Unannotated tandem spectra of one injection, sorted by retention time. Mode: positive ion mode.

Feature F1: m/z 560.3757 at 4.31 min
124.0872 62
170.0924 459
337.2577 88
375.1242 50
386.2910 75
425.2612 67
460.3322 65
462.3425 58
462.7234 47
506.3441 375
507.3373 215
524.3461 342
525.3565 116
526.3539 112
542.3580 588
543.3639 118
544.3694 75
560.3691 999

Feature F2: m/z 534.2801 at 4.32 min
84.0792 97
129.1022 279
130.0855 237
147.1128 500
229.1596 86
319.2435 162
337.2530 427
411.2247 82
429.2370 185
447.2424 250
465.2529 192
483.2640 152
483.3595 999
484.3661 145
501.3676 586
502.3697 131
519.3799 319
520.3792 95

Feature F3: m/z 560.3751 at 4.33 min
86.0954 108
120.0853 114
124.0865 405
170.0910 798
368.2847 120
386.2906 101
391.1510 137
478.3441 95
494.3372 128
506.3394 309
507.3536 244
524.3476 739
525.3414 152
542.3170 165
542.3588 567
543.3737 179
547.3892 188
560.3678 999

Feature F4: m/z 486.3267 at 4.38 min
121.0995 54
182.1185 42
236.1668 41
249.1626 40
255.2134 41
277.0414 38
297.1054 35
308.0961 34
408.8248 40
468.3127 49
486.3205 999

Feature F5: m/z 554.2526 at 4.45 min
159.0782 29
281.1571 23
283.2134 24
377.2331 24
383.2063 26
427.0370 31
519.2286 24
536.2380 150
538.2477 25
554.2466 999

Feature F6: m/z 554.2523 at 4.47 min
95.0884 59
110.0732 53
413.2629 113
444.0608 57
536.2391 172
554.2486 999

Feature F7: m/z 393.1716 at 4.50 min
161.1333 77
169.0648 78
224.1249 145
233.1333 129
245.1606 91
275.0092 79
289.0235 134
305.1533 207
307.0314 182
315.0385 89
317.0208 81
319.2427 84
335.0278 165
349.0404 82
355.2639 999
356.2672 238
357.2638 80
377.0402 114

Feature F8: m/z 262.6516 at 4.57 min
91.0537 162
95.0851 179
105.0688 224
119.0829 140
133.0976 204
150.0611 165
157.0228 140
173.1325 146
177.0874 187
190.0942 142
196.0931 154
197.1058 331
203.1007 235
206.1147 250
215.1178 153
224.1236 999
233.1307 137
253.1109 164

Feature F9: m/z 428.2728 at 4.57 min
145.1019 24
159.1162 39
162.1151 25
173.1317 29
207.1394 35
213.1629 61
227.1826 35
241.1963 45
247.1727 23
319.2435 33
337.2510 152
355.2638 999
356.2667 288
373.2730 112
374.2753 32
393.2118 24
411.2215 106
412.2263 46

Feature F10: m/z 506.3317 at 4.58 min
147.1187 108
355.2653 96
395.2419 77
407.1694 93
408.1627 85
409.1808 237
410.1870 86
411.2186 111
427.1998 84
428.1952 92
429.2249 154
441.1734 115
446.2026 70
447.2331 141
448.2410 72
465.2556 108
488.3078 105
506.3275 999

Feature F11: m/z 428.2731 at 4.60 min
147.1151 23
159.1166 39
185.1338 28
199.1474 33
213.1657 51
241.1955 33
247.1678 31
259.1700 24
319.2427 42
337.2540 68
338.2529 28
355.2636 999
356.2664 278
357.2732 41
373.2743 72
374.2735 33
393.2169 25
411.2224 59

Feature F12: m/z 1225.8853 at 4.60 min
355.2642 358
356.2680 72
373.2740 999
374.2774 225
375.2779 30
391.2847 451
392.2885 66
409.3012 24
781.5597 43
782.5525 23
799.5740 242
800.5781 97
801.5829 28
817.5833 719
818.5840 355
819.5928 122

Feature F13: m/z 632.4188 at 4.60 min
325.1500 23
337.2568 23
355.2639 999
356.2668 298
373.2748 559
374.2743 133
391.2910 29
409.7519 26
410.2556 28
419.2631 44
419.7665 44
428.2709 47
428.7777 38
447.2429 64
465.2539 66
483.2664 37
484.2684 23
623.9068 26

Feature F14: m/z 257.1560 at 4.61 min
79.0537 85
81.0691 127
85.0278 814
91.0546 163
95.0854 140
103.0376 185
105.0699 418
107.0479 189
107.0849 163
119.0848 287
121.0655 109
133.0656 99
144.1023 344
147.0795 118
162.1123 999
165.0914 78
167.0863 103
197.0804 84

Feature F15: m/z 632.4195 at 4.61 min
177.9473 73
213.9682 55
355.2636 999
356.2618 180
373.2741 326
419.2673 75
427.7607 59
431.2724 72
465.2556 65
511.1989 175
523.2136 53
525.1836 63
529.2167 65
588.2425 65
594.1982 55
623.4151 97
629.3011 54
632.4134 90

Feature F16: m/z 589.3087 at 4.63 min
299.1390 67
346.1939 117
348.2081 233
390.1807 71
392.1985 158
393.2032 67
405.2037 77
406.2136 167
421.2363 216
422.2409 73
447.2172 62
462.2023 169
463.2119 104
464.2178 999
465.2242 860
466.2300 258
587.2861 59
589.3016 151

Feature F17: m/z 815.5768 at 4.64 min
335.2368 76
337.0833 60
353.2476 260
355.2652 269
356.2674 75
369.2387 59
371.2585 673
372.2615 270
373.2725 255
387.2534 107
388.2575 57
389.2684 999
390.2720 259
391.2678 64
407.2802 623
408.2815 208
639.2136 65
640.2068 58

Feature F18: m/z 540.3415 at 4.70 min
122.0270 446
130.0492 146
148.0604 342
209.1306 177
295.2453 245
319.2440 230
337.2509 343
347.2730 762
348.2747 252
365.2849 999
366.2842 298
383.2951 208
484.3059 308
486.3032 262
504.3093 270
505.3168 152
522.3244 236
540.3342 415

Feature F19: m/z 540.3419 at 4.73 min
122.0270 281
148.0601 484
209.1327 194
213.1642 205
230.1029 236
295.2386 236
319.2401 334
337.2513 714
338.2571 201
347.2719 735
365.2820 999
366.2880 317
468.2947 186
484.3078 877
485.3116 248
486.3062 402
504.3153 334
522.3209 206

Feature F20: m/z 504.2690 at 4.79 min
119.0885 20
227.1452 18
300.1456 25
337.2448 18
393.2103 19
424.2475 19
451.2936 19
460.2902 26
468.2480 39
486.2531 210
487.2567 55
490.0327 21
504.2633 999

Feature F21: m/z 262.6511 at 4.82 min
91.0531 230
105.0704 216
107.0844 321
131.0848 292
133.1020 204
145.0997 248
159.1156 240
160.0649 160
169.0694 282
170.0786 209
183.0847 164
194.0971 165
197.1072 211
203.0986 285
206.1133 282
215.1185 349
224.1244 999
261.1277 172

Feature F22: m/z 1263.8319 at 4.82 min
855.5282 999
856.5323 515
857.5333 144
858.5375 35
859.5298 22
861.5436 38

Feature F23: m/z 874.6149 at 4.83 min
299.1387 133
337.2528 153
355.2610 213
373.2747 227
412.2863 911
413.2884 318
427.1913 101
430.2960 999
431.2984 289
448.3062 636
449.3092 181
466.3179 643
467.3166 315
651.3882 154
651.8920 153
853.5004 101
871.5123 368
872.4992 183

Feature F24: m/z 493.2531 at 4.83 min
355.2596 50
393.2111 152
394.2140 59
399.2250 41
411.2199 507
412.2292 143
417.2396 98
429.2325 535
430.2378 174
431.2751 83
435.2502 67
447.2412 999
448.2479 219
449.2542 73
465.2525 666
466.2588 245
483.2616 807
484.2660 213

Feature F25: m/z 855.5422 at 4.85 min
355.2684 17
373.2752 26
414.2999 10
431.2735 19
447.2717 462
447.3719 10
448.2753 109
449.2993 21
453.2542 39
465.2522 15
483.2574 38
484.2661 16
615.8549 10
651.3791 11
758.2747 21
759.2653 12
771.5010 10
855.5309 999

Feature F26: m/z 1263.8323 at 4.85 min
449.2848 23
759.2794 30
853.5096 33
855.5357 999
856.2474 23
856.4600 32
856.5367 507
857.5342 188
858.5443 41
860.5221 34
861.5628 25
911.5220 26
1241.7831 45

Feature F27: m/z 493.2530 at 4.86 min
104.0702 95
337.2570 109
393.2100 224
394.2060 101
411.2207 346
412.2272 134
429.2299 523
430.2376 182
433.2246 85
440.3172 102
447.2439 999
448.2469 269
465.2508 995
466.2535 249
469.2286 67
483.2646 582
484.2692 262
491.3302 68

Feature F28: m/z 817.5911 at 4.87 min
245.1541 58
271.1689 117
272.1735 48
317.2253 35
335.2363 222
336.2397 84
353.2474 999
354.2519 333
355.2631 831
356.2661 207
357.2703 33
371.2574 482
372.2615 189
373.2728 581
374.2771 149
389.2694 599
390.2724 211
391.2795 85

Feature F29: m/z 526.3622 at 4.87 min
89.0585 154
118.0868 129
133.0854 170
177.1093 129
213.1640 108
313.1837 106
429.2609 999
430.2601 146
445.2285 115
446.2308 136
447.2777 140
455.2978 337
463.2329 117
473.3090 488
474.3145 122
481.2480 249
508.3499 170
526.3583 477

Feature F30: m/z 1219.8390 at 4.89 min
335.2371 23
353.2477 168
354.2507 41
371.2583 83
389.2688 445
390.2722 117
391.2766 20
407.2794 62
795.5404 92
796.5452 48
813.5516 999
814.5546 541
815.5580 152
816.5610 28

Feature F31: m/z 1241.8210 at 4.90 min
424.3047 58
425.3081 39
429.2611 204
430.2641 50
447.2716 53
629.3892 41
629.8901 38
814.5536 29
831.5800 26
832.5251 76
833.0263 78
833.5276 49
835.5327 999
836.5364 506
837.5392 135
838.5418 26

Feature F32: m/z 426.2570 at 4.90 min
245.1529 95
253.1590 57
271.1698 141
317.2265 88
335.2373 390
336.2401 98
353.2472 999
354.2505 249
371.2577 459
372.2618 106
389.2683 99
399.2370 73
399.7388 41
408.2411 84
408.7428 43
409.2064 61
417.2463 64
417.7483 56

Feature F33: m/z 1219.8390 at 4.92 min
335.2376 21
353.2476 155
354.2507 47
371.2585 77
389.2685 436
390.2715 106
407.2791 169
408.2822 44
795.5398 88
796.5447 49
813.5507 999
814.5539 525
815.5576 147
816.5591 29

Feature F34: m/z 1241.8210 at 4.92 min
424.3050 59
425.3093 40
429.2618 314
430.2653 73
447.2718 54
629.3879 44
629.8901 31
814.5556 31
831.5817 29
832.5259 31
833.0256 36
835.5334 999
836.5364 510
837.5396 141
838.5411 29

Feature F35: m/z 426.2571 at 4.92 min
245.1527 118
253.1578 59
271.1689 153
285.1873 50
317.2281 79
335.2368 389
336.2384 89
353.2477 999
354.2506 232
355.2556 47
371.2573 406
372.2619 115
389.2691 119
399.2367 56
399.7392 50
408.2429 80
417.2448 65
426.2529 44

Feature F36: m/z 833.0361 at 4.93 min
353.2477 57
371.2570 24
389.2672 90
390.2734 27
407.2786 68
408.2840 23
424.3058 244
425.3093 59
429.2611 999
430.2652 198
431.2677 30
447.2710 192
448.2745 33
629.3884 141
629.8892 100
630.3931 60
813.5513 26

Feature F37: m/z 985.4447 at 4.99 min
413.2992 32
431.3130 51
793.3673 445
794.3643 124
795.3714 58
811.3731 57
879.4081 75
921.4113 71
923.4631 88
924.4553 50
939.4286 134
940.4366 155
941.4333 68
957.4379 166
959.4350 30
981.4224 44
983.4182 46
985.4328 999

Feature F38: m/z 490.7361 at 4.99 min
147.1162 220
253.1950 544
261.0304 520
271.2050 207
279.0404 999
317.1314 240
326.1407 632
333.0488 213
368.1671 301
388.1863 215
393.0721 416
395.2941 347
397.1878 679
397.6913 318
405.0728 343
467.1095 279
481.2468 224
488.3041 249

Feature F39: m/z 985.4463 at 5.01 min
413.3004 140
431.3187 123
432.3173 116
580.3287 193
793.3724 999
794.3815 248
811.3768 284
879.4021 148
901.4666 116
921.4224 389
923.4506 247
924.4896 133
939.4299 278
940.4361 171
957.4358 119
981.4261 131
982.4115 203
983.3701 117

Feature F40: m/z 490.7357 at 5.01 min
123.1153 113
201.0051 141
237.0273 148
253.1969 475
254.2001 221
261.0282 583
279.0401 999
317.1314 164
326.1395 631
368.1648 208
368.6657 129
395.2950 161
397.1871 500
397.6892 138
405.0727 146
433.2656 117
481.2515 156
488.3052 208

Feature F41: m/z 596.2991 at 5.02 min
102.0671 19
133.0826 17
147.1194 19
177.1149 18
253.1953 69
271.2081 22
310.1397 31
324.8927 18
433.2459 23
544.3115 20
575.3582 33
576.3480 17
577.2679 17
578.2849 71
593.3307 21
594.2761 118
594.3378 140
596.2935 999

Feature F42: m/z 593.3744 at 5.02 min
89.0579 233
121.1005 279
133.0859 265
172.9434 198
177.1089 237
231.1740 244
253.1972 647
310.1398 209
343.1722 442
370.2253 254
452.0942 209
467.1719 306
571.2613 230
577.3294 240
578.2852 999
579.2874 237

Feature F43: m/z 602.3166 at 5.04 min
241.1416 37
287.1320 37
289.1556 37
299.1385 106
337.1139 42
390.1836 30
405.1883 34
418.2156 80
476.2259 121
477.2234 55
478.2402 46
479.2453 30
483.3808 30
548.2838 52
596.2870 34
599.2844 54
600.2873 91
602.3083 999

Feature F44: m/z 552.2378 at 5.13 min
91.0537 77
148.0450 106
149.1322 77
335.0446 82
395.2272 484
396.2294 273
413.2365 895
414.2353 295
427.2151 84
431.2458 210
432.2533 154
449.2543 78
493.1928 855
494.1981 223
511.2018 999
512.2077 280
513.2035 86
529.2106 330

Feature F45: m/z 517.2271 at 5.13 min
132.0973 33
142.9382 999
144.9364 50
160.9508 57
162.1371 38
195.1074 29
357.2769 31
444.2197 35
451.2413 32
514.4031 36
517.2244 107

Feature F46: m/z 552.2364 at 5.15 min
107.0868 144
163.1459 120
201.1604 99
349.0555 78
395.2260 809
396.2293 177
413.2348 999
414.2407 311
431.2472 520
432.2465 170
449.2573 177
493.1925 679
494.1971 347
511.2046 680
512.2101 292
513.2184 88
529.2119 345
530.2234 124

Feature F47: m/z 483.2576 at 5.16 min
85.0289 84
162.1122 999
163.1143 167
173.1336 70
210.9593 52
322.1498 59
385.2499 55
424.1758 78
446.2349 61
463.2370 63

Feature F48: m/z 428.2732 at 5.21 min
213.1644 28
245.1535 46
319.2424 23
337.2527 43
355.2634 999
356.2666 261
357.2708 38
373.2737 114
374.2771 31

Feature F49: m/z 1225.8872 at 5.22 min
355.2640 122
356.2670 29
373.2745 475
374.2780 122
391.2849 73
781.5630 40
782.5664 21
799.5740 196
800.5768 99
801.5815 26
817.5857 999
818.5881 815
819.5905 249
820.5942 34

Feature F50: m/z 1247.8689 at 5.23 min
373.2746 33
426.3221 60
427.3249 37
431.2776 206
432.2817 51
632.4131 49
632.9146 37
817.5845 94
818.5877 128
819.5895 53
835.6129 54
836.5578 35
837.0584 32
839.5660 999
840.5695 510
841.5722 139
855.5312 48
856.5335 26

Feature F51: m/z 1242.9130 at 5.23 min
373.2747 87
426.3226 342
427.3260 88
431.2780 211
632.4129 90
632.9149 73
817.5840 588
818.5881 315
819.5909 90
834.6107 298
835.6137 169
836.5560 58
836.6158 38
837.0582 59
839.5664 999
840.5696 343
855.5305 95
856.5342 44

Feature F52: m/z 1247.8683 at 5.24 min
373.2744 34
426.3221 55
427.3256 38
431.2779 201
432.2814 53
632.4125 53
632.9145 41
817.5834 96
818.5876 121
819.5914 47
835.6134 49
836.5593 33
837.0579 35
839.5658 999
840.5693 519
841.5723 142
855.5312 52
856.5333 28

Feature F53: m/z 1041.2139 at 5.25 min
373.2736 107
632.4131 999
632.9145 762
633.4162 337
633.9169 100
634.4113 39
799.5754 35
817.5842 459
818.5894 227
819.5898 77
836.5575 649
837.0589 595
837.5607 361
838.0617 157
838.5607 53
855.5307 519
856.5338 255
857.5361 57

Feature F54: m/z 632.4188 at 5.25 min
337.2536 36
355.2638 999
356.2665 271
357.2680 34
373.2745 423
374.2774 107
410.2579 50
419.2652 53
419.7666 29
428.2695 80
428.7694 36
437.2744 53
437.7734 38
447.2424 67
465.2520 117
623.4064 37
623.9086 32
632.4127 46

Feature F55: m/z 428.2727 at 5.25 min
159.1168 24
213.1640 26
245.1536 41
319.2433 23
337.2540 47
355.2639 999
356.2672 268
357.2698 34
373.2744 116
374.2777 34

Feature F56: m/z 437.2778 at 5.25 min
109.1015 50
135.1145 57
147.1145 58
201.1624 62
227.1810 41
261.1865 42
355.2638 999
356.2707 333
357.2717 67
400.3227 238
409.1787 232
410.1868 45
418.3276 42
427.1926 225
428.2006 49
429.2345 45
434.2896 128
435.2953 63

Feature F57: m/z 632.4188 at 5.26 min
337.2542 33
355.2638 999
356.2665 256
357.2708 34
373.2738 395
374.2778 112
410.2599 42
410.7602 31
419.2633 41
428.2686 60
431.2773 48
437.2721 71
437.7754 38
447.2420 70
465.2530 134
466.2574 33
623.4046 31
632.4099 37

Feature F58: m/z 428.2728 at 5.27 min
213.1643 29
245.1545 37
319.2428 22
337.2526 39
355.2634 999
356.2669 263
357.2698 42
373.2737 106
374.2776 23

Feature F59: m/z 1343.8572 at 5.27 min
431.2798 27
839.5647 999
840.5692 479
841.5716 146
842.5710 27

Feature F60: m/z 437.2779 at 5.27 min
147.1146 62
159.1161 55
211.1463 64
213.1597 61
215.1798 89
245.1526 59
355.2631 999
356.2671 227
357.2702 51
374.2726 57
400.3199 107
407.1739 65
408.1707 58
409.1849 293
410.1848 56
427.1931 230
428.1870 58
434.2863 342

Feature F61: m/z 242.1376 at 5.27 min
81.0686 274
91.0542 222
93.0691 232
105.0692 489
107.0855 450
119.0851 340
131.0843 228
147.1171 200
157.0168 183
157.0985 208
169.0666 212
170.0775 590
177.0847 195
190.0928 305
197.1060 216
206.1120 239
215.1204 333
224.1245 999

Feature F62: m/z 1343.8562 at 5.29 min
431.2803 38
839.5648 999
840.5698 431
841.5703 107
842.5713 31
875.6310 30

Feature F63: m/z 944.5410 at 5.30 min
85.0303 86
129.0548 77
147.0642 122
159.0297 71
163.0588 73
309.1230 81
383.3301 87
405.3515 76
423.3605 830
424.3625 291
425.3753 69
431.2753 75
431.3193 64
441.3724 999
442.3745 339
532.3518 64
599.3942 237
617.4027 86

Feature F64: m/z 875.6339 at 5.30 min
355.2620 286
356.2689 67
373.2739 279
374.2768 86
395.2924 30
413.3060 665
414.3089 257
415.3156 29
431.3153 999
432.3195 229
433.3203 51
449.3275 43
450.3293 39
472.3053 94

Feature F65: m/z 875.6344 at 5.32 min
355.2607 188
356.2668 48
373.2710 363
374.2759 101
399.3218 44
413.3042 761
414.3066 334
415.3109 40
417.3419 104
418.3461 45
431.3150 999
432.3176 318
433.3149 49
449.3247 57
467.3405 62
470.3776 68
472.3040 199
488.2737 46

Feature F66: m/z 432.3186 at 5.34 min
91.0540 224
109.1009 284
119.0846 220
121.1019 292
143.0843 228
145.0995 381
147.1166 344
159.1161 211
171.1187 399
199.1469 306
213.1624 427
215.1776 268
227.1803 261
239.1801 235
253.1945 251
399.3266 211
413.3043 999
414.3068 213

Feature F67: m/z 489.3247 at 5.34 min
80.9471 28
121.0625 23
169.0728 17
251.0862 18
319.2391 20
338.2553 18
355.2665 29
411.2167 17
429.2308 44
432.2783 23
433.2411 25
447.2425 164
465.2559 78
468.2733 24
471.2699 25
483.2424 21
487.2411 19
489.3188 999

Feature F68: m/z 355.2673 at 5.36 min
81.0691 641
93.0698 621
95.0842 468
105.0694 869
107.0851 999
109.1013 580
119.0850 638
121.1009 461
131.0862 444
133.1011 943
135.1163 590
145.0997 697
147.1168 593
157.1006 526
159.1162 627
161.1319 566
187.1478 592
239.1827 518

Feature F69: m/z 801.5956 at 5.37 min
203.1021 45
245.1523 45
275.1958 24
291.1382 23
337.2528 38
355.2633 999
356.2672 245
357.2754 163
358.2834 41
373.2729 580
374.2761 155
391.2740 36
410.2400 24
410.3345 22
415.2818 41

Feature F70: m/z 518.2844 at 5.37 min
124.0732 29
180.1012 24
395.2271 357
396.2333 90
397.2318 25
413.2363 599
414.2422 128
415.2376 48
431.2466 775
432.2493 302
433.2560 54
449.2582 758
450.2617 218
467.2678 999
468.2712 264
469.2683 37
471.2553 29
485.2752 37

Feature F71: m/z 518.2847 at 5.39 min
395.2227 181
396.2258 23
413.2384 447
414.2390 78
431.2470 730
432.2490 183
433.2520 47
449.2592 655
450.2603 180
451.2590 49
467.2686 999
468.2693 332
468.3494 36
469.2659 32
470.2465 23
476.2180 24
476.2586 25
516.3717 28

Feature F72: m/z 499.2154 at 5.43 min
81.0682 83
91.0519 78
142.9380 999
144.9361 53
157.1023 64
160.9490 63
176.0929 65
252.1384 72
357.2779 55
414.0875 52
419.2637 65
453.2648 170

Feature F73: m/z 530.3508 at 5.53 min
324.8926 30
367.2994 30
401.3419 22
413.2461 24
447.2367 41
455.3212 46
463.2864 24
492.3079 24
494.3243 30
512.3353 119
513.3360 52
528.3284 259
530.3462 999

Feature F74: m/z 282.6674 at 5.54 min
81.0693 21
97.9916 20
115.0544 90
135.0439 256
143.0481 135
151.0983 42
159.0429 63
171.0444 152
173.0598 98
201.0549 999

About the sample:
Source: Homo sapiens
Acquired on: maXis
Preparation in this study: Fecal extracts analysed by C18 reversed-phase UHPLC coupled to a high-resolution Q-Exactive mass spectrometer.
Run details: clinical group: Crohn's disease; material: feces
Project: IBD Severity Part 2 Human Samples
Repository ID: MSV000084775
